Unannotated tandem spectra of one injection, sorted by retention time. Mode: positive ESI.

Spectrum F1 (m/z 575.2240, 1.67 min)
ions = {156.1037: 20, 165.0552: 22, 191.0809: 23, 197.1236: 21, 211.0940: 22, 233.0759: 24, 261.1090: 47, 265.1465: 19, 337.1060: 95, 338.1063: 39, 365.1381: 100, 365.1801: 22, 366.1385: 61, 440.0609: 22}

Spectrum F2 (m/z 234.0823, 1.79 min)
ions = {98.9753: 29, 103.0508: 28, 139.0547: 28, 150.0465: 26, 153.0958: 36, 169.0788: 28, 190.1232: 31, 191.9723: 33, 195.0610: 25, 199.1027: 47, 215.0576: 28, 217.1089: 35, 218.1382: 28, 234.0856: 100}

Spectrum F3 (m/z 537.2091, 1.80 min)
ions = {195.0305: 6, 223.0926: 10, 225.1099: 22, 226.1135: 7, 232.9979: 7, 234.1006: 9, 247.0176: 6, 334.7247: 6, 335.1831: 6, 335.3177: 6, 337.1044: 100, 338.1105: 15, 365.1384: 22, 366.1448: 13}

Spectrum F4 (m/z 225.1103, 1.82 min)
ions = {85.1016: 17, 99.0464: 16, 100.1196: 16, 105.0378: 16, 122.1022: 16, 137.0577: 15, 141.9599: 14, 145.0843: 14, 155.0697: 18, 179.1472: 17, 187.7922: 14, 209.1550: 15, 214.0786: 14, 225.1117: 100}

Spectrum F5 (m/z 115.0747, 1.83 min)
ions = {78.0702: 19, 87.0287: 16, 97.0651: 38, 98.0656: 16, 115.0754: 100}

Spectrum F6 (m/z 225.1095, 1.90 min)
ions = {97.0994: 13, 99.0819: 11, 119.0463: 13, 125.1010: 11, 127.0796: 18, 148.1083: 11, 171.0642: 13, 189.1237: 23, 191.1383: 15, 199.1996: 15, 207.0125: 11, 207.1355: 28, 209.1186: 13, 225.1103: 100}

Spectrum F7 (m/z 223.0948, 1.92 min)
ions = {95.0615: 8, 105.0724: 11, 128.9591: 10, 133.1003: 8, 137.0973: 9, 141.0543: 11, 180.0610: 11, 186.0882: 9, 195.1221: 9, 205.0896: 12, 205.1238: 10, 207.0974: 12, 221.0557: 9, 223.0959: 100}

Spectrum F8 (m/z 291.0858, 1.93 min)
ions = {123.0446: 100, 139.0366: 74, 139.0758: 42, 145.0868: 83, 147.0462: 50, 161.0877: 48, 174.0910: 42, 186.0259: 44, 205.0860: 40, 207.0596: 48, 227.0258: 39, 240.1336: 56, 255.1246: 55, 273.0309: 41}

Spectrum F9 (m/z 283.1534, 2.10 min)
ions = {105.0338: 21, 111.0820: 32, 124.9924: 21, 133.0852: 54, 163.0719: 21, 177.1151: 24, 213.1265: 25, 221.0782: 32, 224.1359: 21, 265.1464: 32, 267.1614: 24, 267.1865: 21, 281.1089: 22, 283.1512: 100}

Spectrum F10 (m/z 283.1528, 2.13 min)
ions = {89.0619: 31, 105.0374: 19, 115.0593: 19, 129.0156: 25, 141.0614: 16, 145.0508: 16, 170.0676: 16, 190.9518: 18, 219.1051: 18, 248.1217: 18, 249.1544: 19, 253.1284: 16, 265.1451: 39, 283.1517: 100}

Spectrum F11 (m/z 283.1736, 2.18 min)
ions = {87.0788: 58, 89.0583: 62, 93.0699: 100, 99.0405: 83, 109.1020: 54, 125.0789: 64, 162.0908: 54, 177.1180: 64, 191.0643: 54, 197.0315: 56, 219.1669: 57, 239.1378: 57, 265.1394: 57, 267.1180: 59}

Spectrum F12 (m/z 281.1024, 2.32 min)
ions = {127.0416: 65, 169.0504: 58, 178.0581: 51, 179.1047: 54, 181.0851: 59, 185.0799: 73, 187.0772: 77, 191.0691: 49, 205.0527: 54, 219.1376: 57, 237.0265: 50, 263.0894: 86, 265.1500: 64, 281.1022: 100}

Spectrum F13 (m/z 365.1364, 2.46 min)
ions = {113.0595: 13, 125.0960: 22, 151.1172: 20, 153.0957: 13, 161.0599: 15, 173.1297: 13, 175.1127: 14, 181.0867: 25, 209.0771: 22, 233.1222: 15, 234.1309: 15, 261.1190: 18, 293.1858: 14, 365.1400: 100}

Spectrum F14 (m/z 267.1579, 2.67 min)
ions = {111.0805: 7, 139.0760: 6, 157.0866: 15, 161.0950: 8, 167.1054: 6, 175.0967: 9, 187.0729: 11, 189.0926: 7, 204.0791: 6, 213.1126: 25, 231.1239: 41, 249.1129: 100, 250.1161: 14, 267.1575: 46}

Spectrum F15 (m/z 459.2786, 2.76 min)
ions = {89.0606: 35, 118.0861: 40, 133.0870: 51, 177.1109: 27, 181.0881: 24, 183.1010: 25, 221.1383: 36, 301.1261: 25, 319.0805: 24, 327.2025: 24, 421.1572: 24, 457.1794: 26, 457.2392: 30, 459.2790: 100}

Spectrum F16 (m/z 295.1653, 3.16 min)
ions = {135.0776: 9, 137.0997: 9, 139.0489: 13, 140.0540: 7, 152.0792: 7, 154.0965: 6, 177.0639: 7, 181.0787: 5, 217.1616: 8, 221.1283: 6, 235.1328: 8, 263.0790: 6, 277.1462: 6, 295.1638: 100}

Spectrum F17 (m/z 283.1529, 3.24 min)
ions = {81.0327: 11, 97.0648: 10, 107.0499: 14, 147.1169: 11, 155.1032: 10, 159.1100: 11, 165.1273: 11, 183.1026: 13, 225.1014: 12, 225.1456: 10, 247.1681: 13, 249.1494: 11, 253.0883: 11, 283.1518: 100}

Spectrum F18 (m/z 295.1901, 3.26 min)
ions = {95.0847: 70, 107.0479: 62, 111.0793: 67, 125.0612: 75, 133.0644: 60, 133.0995: 63, 160.1213: 58, 161.1306: 75, 183.0956: 64, 207.0980: 78, 219.1411: 100, 237.1103: 61, 277.1821: 71, 295.1864: 84}

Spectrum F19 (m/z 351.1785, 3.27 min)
ions = {151.0809: 8, 167.1057: 9, 189.1278: 10, 209.0858: 13, 248.0622: 8, 264.1279: 8, 265.0753: 8, 272.1382: 8, 282.1449: 10, 322.1704: 8, 326.7463: 8, 334.2099: 11, 349.1586: 37, 351.1780: 100}

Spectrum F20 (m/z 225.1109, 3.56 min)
ions = {83.0837: 10, 105.0351: 12, 109.1000: 13, 127.0761: 21, 133.1022: 15, 139.1109: 12, 149.0643: 15, 161.0953: 24, 165.1318: 10, 179.1063: 11, 207.1004: 14, 207.1365: 15, 209.1564: 10, 225.1096: 100}

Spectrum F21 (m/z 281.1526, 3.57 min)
ions = {96.9331: 33, 107.0485: 100, 117.0692: 59, 133.0634: 68, 145.0604: 36, 161.0939: 44, 181.0518: 57, 187.1122: 54, 207.1035: 45, 216.1433: 38, 263.1288: 86, 263.1643: 35, 264.1523: 37, 279.1553: 48}

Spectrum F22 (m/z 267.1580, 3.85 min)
ions = {123.0833: 13, 131.0829: 18, 137.0972: 13, 149.0643: 13, 155.1043: 13, 180.0636: 12, 205.1180: 15, 209.1144: 13, 228.1172: 14, 230.1211: 13, 237.1212: 13, 249.1456: 16, 251.1901: 17, 267.1560: 100}

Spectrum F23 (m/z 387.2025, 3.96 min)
ions = {143.0703: 37, 167.1063: 25, 183.1040: 25, 189.1126: 32, 209.1186: 23, 209.1491: 32, 211.1296: 26, 213.1150: 28, 227.1273: 40, 315.1942: 24, 351.2159: 53, 352.2169: 46, 353.2334: 23, 387.1977: 100}

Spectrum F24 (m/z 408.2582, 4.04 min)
ions = {135.0798: 25, 137.0995: 28, 171.0669: 22, 171.0972: 25, 187.1091: 22, 203.1265: 44, 213.1142: 32, 217.1427: 29, 227.1285: 37, 231.1227: 34, 245.1383: 65, 355.2140: 34, 373.2231: 100, 374.2247: 47}

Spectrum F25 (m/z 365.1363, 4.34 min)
ions = {106.0383: 15, 107.0828: 14, 125.0937: 19, 135.1051: 14, 151.1098: 16, 158.0992: 14, 167.0687: 20, 217.1907: 16, 267.1601: 15, 293.2116: 16, 331.1878: 27, 349.1739: 20, 363.1779: 16, 365.1344: 100}

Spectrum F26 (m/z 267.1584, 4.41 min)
ions = {85.0999: 23, 97.0636: 25, 130.0608: 23, 131.1012: 23, 161.1281: 26, 185.1318: 22, 191.1441: 27, 204.1684: 28, 209.1146: 42, 210.0556: 25, 212.8247: 25, 249.1405: 31, 249.1874: 24, 267.1572: 100}

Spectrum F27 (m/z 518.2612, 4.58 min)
ions = {125.0960: 60, 159.0881: 39, 166.0961: 38, 201.1268: 83, 253.1566: 41, 319.1907: 40, 321.1913: 46, 326.2396: 45, 327.2036: 42, 332.1924: 46, 339.1942: 64, 441.2107: 100, 442.2204: 62, 501.2665: 50}

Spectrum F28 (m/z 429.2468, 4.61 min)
ions = {123.0793: 42, 125.0926: 37, 149.0593: 31, 163.0723: 33, 167.1105: 35, 243.8036: 44, 393.2278: 48, 395.2393: 36, 395.2735: 68, 411.2382: 42, 413.2415: 25, 427.2289: 41, 427.2650: 55, 429.2459: 100}

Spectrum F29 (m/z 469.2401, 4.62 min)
ions = {125.0610: 19, 145.1238: 21, 183.1010: 22, 227.1283: 21, 233.0767: 29, 261.1104: 100, 261.1440: 19, 265.1440: 17, 267.1568: 36, 279.1641: 17, 399.2428: 19, 452.3297: 18, 467.2303: 27, 469.2409: 94}

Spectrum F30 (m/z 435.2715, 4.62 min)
ions = {157.1060: 9, 195.1413: 8, 203.0760: 8, 211.0938: 14, 227.1278: 19, 245.1428: 16, 303.2327: 8, 399.2375: 16, 415.2331: 22, 416.2402: 15, 417.2459: 8, 433.2150: 24, 433.2560: 20, 435.2712: 100}

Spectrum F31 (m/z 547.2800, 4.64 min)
ions = {97.0995: 17, 143.1047: 17, 171.1028: 23, 213.1106: 19, 227.1269: 43, 233.0782: 23, 245.1399: 27, 337.1044: 100, 338.1067: 35, 339.1098: 19, 371.2140: 20, 383.2055: 21, 493.3196: 20, 545.2988: 23}

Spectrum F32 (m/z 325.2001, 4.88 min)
ions = {107.0910: 67, 123.0463: 45, 145.1017: 41, 161.2086: 45, 205.0837: 63, 205.1217: 63, 263.2044: 65, 289.1790: 100, 307.1862: 47, 308.1913: 47, 309.2066: 53, 323.1562: 45, 323.2110: 47, 325.1965: 59}

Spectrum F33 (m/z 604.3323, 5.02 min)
ions = {125.0974: 51, 213.1135: 33, 227.1282: 96, 245.1344: 35, 261.1097: 58, 365.1323: 91, 387.2332: 42, 413.2079: 36, 417.2421: 33, 445.2413: 34, 553.3439: 36, 569.3002: 100, 587.3384: 61, 602.3563: 60}

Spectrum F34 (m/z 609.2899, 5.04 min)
ions = {195.0642: 14, 217.1208: 16, 336.2052: 13, 337.0988: 19, 337.2044: 13, 415.2039: 14, 421.1827: 13, 421.2171: 13, 435.2776: 14, 437.2080: 15, 575.3611: 13, 606.3533: 18, 607.3066: 18, 609.2862: 100}

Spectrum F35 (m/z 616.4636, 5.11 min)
ions = {117.0910: 32, 123.0795: 17, 175.1302: 22, 227.1289: 27, 233.1753: 17, 245.1371: 18, 292.2235: 17, 581.3203: 17, 583.3180: 22, 599.3453: 21, 599.4332: 32, 614.3440: 22, 614.4379: 19, 616.4603: 100}

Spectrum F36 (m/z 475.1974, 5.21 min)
ions = {89.0580: 25, 117.0887: 44, 146.1132: 17, 149.0224: 60, 149.0606: 23, 163.0756: 100, 193.0847: 19, 233.0764: 35, 261.1086: 20, 315.2607: 20, 329.1939: 20, 437.2846: 20, 473.2560: 34, 473.2652: 20}

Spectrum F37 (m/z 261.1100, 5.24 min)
ions = {121.1028: 6, 135.0753: 6, 151.0808: 6, 179.7998: 6, 206.1986: 6, 207.0072: 7, 208.1471: 8, 224.8358: 7, 225.1131: 6, 225.1474: 8, 226.1851: 6, 227.1658: 11, 245.2013: 6, 261.1120: 100}

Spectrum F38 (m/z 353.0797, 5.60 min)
ions = {109.1001: 44, 163.1481: 47, 179.0197: 49, 195.1028: 41, 202.1144: 64, 215.0286: 42, 233.0830: 46, 243.2116: 55, 253.1760: 41, 263.2337: 51, 278.2620: 44, 293.2032: 62, 307.2201: 48, 351.2121: 100}

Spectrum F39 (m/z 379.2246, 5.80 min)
ions = {105.0337: 5, 175.0149: 100, 176.0206: 6, 177.0253: 4, 193.0251: 32, 212.0771: 4, 249.0906: 36, 249.1278: 4, 305.1497: 20, 306.1529: 5, 323.1627: 10, 359.3085: 5, 377.2613: 4, 379.2237: 55}

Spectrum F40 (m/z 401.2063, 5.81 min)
ions = {95.0484: 6, 95.0867: 9, 96.0856: 6, 107.0480: 7, 149.0552: 9, 171.1139: 6, 175.1154: 6, 218.1118: 7, 225.1279: 6, 227.1876: 8, 345.1433: 22, 381.2622: 6, 399.2963: 11, 401.2073: 100}

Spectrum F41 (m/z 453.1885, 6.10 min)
ions = {91.1126: 7, 111.0813: 12, 133.0871: 11, 186.1097: 7, 241.1633: 7, 295.0734: 22, 331.1539: 12, 332.1493: 10, 335.2032: 8, 437.2957: 7, 437.3421: 9, 438.3503: 12, 451.3443: 8, 453.1878: 100}

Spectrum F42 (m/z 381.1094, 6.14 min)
ions = {99.0483: 16, 111.0812: 14, 156.1333: 13, 177.1333: 15, 193.1912: 14, 233.1493: 14, 279.9384: 16, 345.2505: 15, 349.1990: 13, 361.8747: 14, 363.2146: 13, 363.2676: 21, 379.2808: 19, 381.1089: 100}

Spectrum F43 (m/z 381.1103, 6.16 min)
ions = {91.0538: 13, 99.0780: 15, 121.0741: 17, 153.1300: 13, 155.1008: 15, 183.0983: 13, 226.1697: 16, 235.1995: 15, 281.1803: 15, 307.2543: 17, 330.2478: 13, 363.3169: 14, 379.1392: 13, 381.1102: 100}

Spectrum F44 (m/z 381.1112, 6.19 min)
ions = {109.1042: 9, 161.1635: 12, 176.1561: 11, 187.1457: 14, 209.1291: 11, 211.1779: 11, 232.2159: 12, 237.2225: 10, 249.0854: 10, 253.1918: 9, 325.9637: 9, 358.2808: 10, 379.2584: 10, 381.1108: 100}

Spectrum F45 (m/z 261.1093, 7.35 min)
ions = {97.9889: 14, 113.1293: 19, 132.9765: 13, 159.0807: 16, 169.9872: 13, 183.7770: 13, 184.1005: 13, 185.1214: 22, 188.1466: 15, 209.1519: 15, 226.8940: 15, 227.1666: 15, 245.2308: 13, 261.1110: 100}

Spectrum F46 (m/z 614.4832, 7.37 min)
ions = {89.0613: 30, 125.0612: 21, 133.0867: 18, 173.1167: 15, 177.1130: 18, 266.1702: 14, 339.7145: 13, 415.2568: 16, 579.4125: 17, 597.4498: 21, 611.4575: 19, 612.4013: 14, 612.4626: 24, 614.4843: 100}

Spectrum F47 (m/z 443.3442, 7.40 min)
ions = {105.0672: 15, 211.1491: 17, 233.0766: 14, 289.1802: 14, 311.3277: 14, 315.0968: 19, 341.2659: 17, 381.3183: 18, 382.3111: 16, 409.3480: 37, 425.3410: 21, 427.3218: 100, 428.3286: 25, 441.3298: 16}

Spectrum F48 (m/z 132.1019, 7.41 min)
ions = {86.0961: 63, 132.1012: 100}

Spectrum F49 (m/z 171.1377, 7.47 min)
ions = {126.0969: 47, 130.0636: 49, 171.1400: 100}

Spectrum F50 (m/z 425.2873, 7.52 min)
ions = {81.0704: 12, 98.9833: 9, 142.0264: 9, 162.9795: 11, 180.9897: 38, 181.9950: 10, 198.9994: 10, 237.0530: 12, 293.1199: 10, 385.3565: 9, 390.3465: 9, 409.3364: 13, 423.2442: 14, 425.2867: 100}

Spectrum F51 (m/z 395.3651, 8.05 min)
ions = {126.9107: 23, 133.0850: 34, 157.1009: 59, 158.1093: 22, 195.1228: 55, 213.1620: 31, 218.1967: 23, 243.2112: 22, 250.9727: 22, 377.3251: 53, 378.3282: 31, 382.8237: 23, 393.3504: 38, 395.3636: 100}

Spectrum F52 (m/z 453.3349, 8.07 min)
ions = {151.1452: 7, 153.1152: 7, 175.1480: 11, 187.1517: 10, 188.1516: 8, 189.1634: 6, 201.1609: 11, 205.1961: 6, 217.1291: 6, 227.1765: 7, 262.1863: 7, 395.2796: 9, 451.3586: 21, 453.3331: 100}

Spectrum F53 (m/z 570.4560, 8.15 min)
ions = {114.1356: 28, 133.0853: 86, 149.0957: 24, 199.1263: 27, 293.2230: 30, 312.3415: 25, 315.1794: 25, 371.2211: 28, 551.4330: 25, 553.4293: 66, 554.5035: 28, 567.4373: 29, 568.4291: 37, 570.4569: 100}

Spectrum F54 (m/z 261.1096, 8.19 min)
ions = {141.0919: 14, 169.0863: 11, 202.1341: 10, 203.0873: 8, 225.1067: 10, 229.9913: 5, 244.1048: 11, 253.1281: 13, 261.1091: 100}

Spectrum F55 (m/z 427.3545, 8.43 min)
ions = {93.0736: 21, 109.0983: 36, 123.1163: 19, 159.1163: 19, 163.1476: 38, 179.0032: 25, 269.1846: 19, 283.2171: 21, 304.8234: 20, 318.1967: 20, 367.1726: 23, 411.3645: 22, 425.3835: 27, 427.3547: 100}

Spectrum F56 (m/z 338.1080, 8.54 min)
ions = {107.0871: 3, 114.0906: 4, 115.0552: 4, 131.1081: 4, 167.1433: 3, 170.1532: 3, 206.1130: 3, 287.2634: 4, 302.8907: 4, 319.2089: 3, 319.2892: 5, 321.3171: 6, 322.3177: 5, 338.1076: 100}

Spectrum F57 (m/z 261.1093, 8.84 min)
ions = {123.0749: 8, 127.1101: 9, 128.1183: 11, 177.8298: 10, 181.8684: 8, 183.0929: 6, 184.1003: 8, 201.0725: 8, 214.0964: 10, 225.1485: 7, 227.1631: 8, 234.1307: 10, 259.2719: 7, 261.1080: 100}

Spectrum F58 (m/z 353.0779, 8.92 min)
ions = {80.9433: 28, 103.0729: 32, 151.0366: 21, 151.0986: 61, 185.0673: 25, 294.1737: 33, 300.0946: 25, 311.1730: 22, 334.2119: 30, 351.1244: 28, 351.1749: 28, 351.2114: 100, 351.2528: 24, 353.0781: 92}

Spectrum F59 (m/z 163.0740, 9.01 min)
ions = {103.0525: 30, 105.0341: 79, 106.8812: 26, 107.0662: 30, 125.0720: 19, 152.1107: 4, 163.0756: 100}

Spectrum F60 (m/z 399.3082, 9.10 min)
ions = {95.0866: 7, 118.9380: 9, 135.1306: 8, 162.0452: 7, 197.9002: 8, 213.1233: 7, 233.0778: 10, 237.1059: 8, 244.1205: 11, 322.1238: 7, 331.8286: 7, 339.1138: 10, 397.2831: 10, 399.3102: 100}

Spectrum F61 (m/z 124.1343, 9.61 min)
ions = {83.0938: 3, 87.0807: 2, 104.8764: 1, 107.0334: 2, 124.1346: 100}

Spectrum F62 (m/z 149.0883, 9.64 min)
ions = {80.0810: 9, 84.9271: 20, 91.0693: 16, 105.0544: 46, 106.9757: 16, 116.9333: 2, 128.0842: 2, 149.0868: 100}

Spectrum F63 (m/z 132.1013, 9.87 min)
ions = {86.0962: 58, 87.1010: 36, 94.8812: 16, 114.0528: 13, 132.0994: 100}

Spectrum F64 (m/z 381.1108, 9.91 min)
ions = {87.0456: 45, 99.0783: 39, 175.0342: 45, 184.8865: 40, 203.1333: 52, 217.0800: 36, 236.0241: 54, 238.1912: 49, 245.0382: 35, 251.0521: 41, 278.1363: 38, 333.2177: 37, 365.1732: 50, 379.1874: 100}

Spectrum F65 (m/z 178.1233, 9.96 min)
ions = {104.9240: 6, 116.0983: 4, 118.0832: 7, 119.0465: 12, 121.0790: 7, 132.9677: 5, 138.0882: 7, 138.9942: 3, 139.0293: 1, 161.1058: 4, 171.9761: 6, 178.1245: 100}

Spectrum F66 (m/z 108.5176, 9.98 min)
ions = {87.0029: 100, 90.9023: 20, 90.9459: 17, 96.0096: 34, 97.0120: 33, 98.0116: 28}

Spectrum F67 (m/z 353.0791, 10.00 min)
ions = {173.1612: 24, 201.0419: 22, 207.0386: 24, 251.8461: 19, 299.9055: 23, 307.9451: 20, 311.1732: 19, 313.2061: 19, 314.8624: 20, 325.2390: 18, 334.3139: 18, 351.1817: 19, 351.2126: 28, 353.0760: 100}

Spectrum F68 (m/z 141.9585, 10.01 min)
ions = {88.9287: 49, 90.9478: 38, 95.0828: 32, 97.9684: 41, 101.9820: 41, 111.0877: 47, 113.9665: 100, 123.0046: 32, 123.0884: 30, 131.0170: 26, 131.9707: 42, 132.9798: 36, 138.9540: 31, 141.9595: 24}

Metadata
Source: Homo sapiens
Mass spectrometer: maXis
Preparation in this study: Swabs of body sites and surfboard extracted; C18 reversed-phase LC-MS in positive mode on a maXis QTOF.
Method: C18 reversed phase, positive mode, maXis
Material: skin swab: Naval
Data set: Surferbiome Ireland
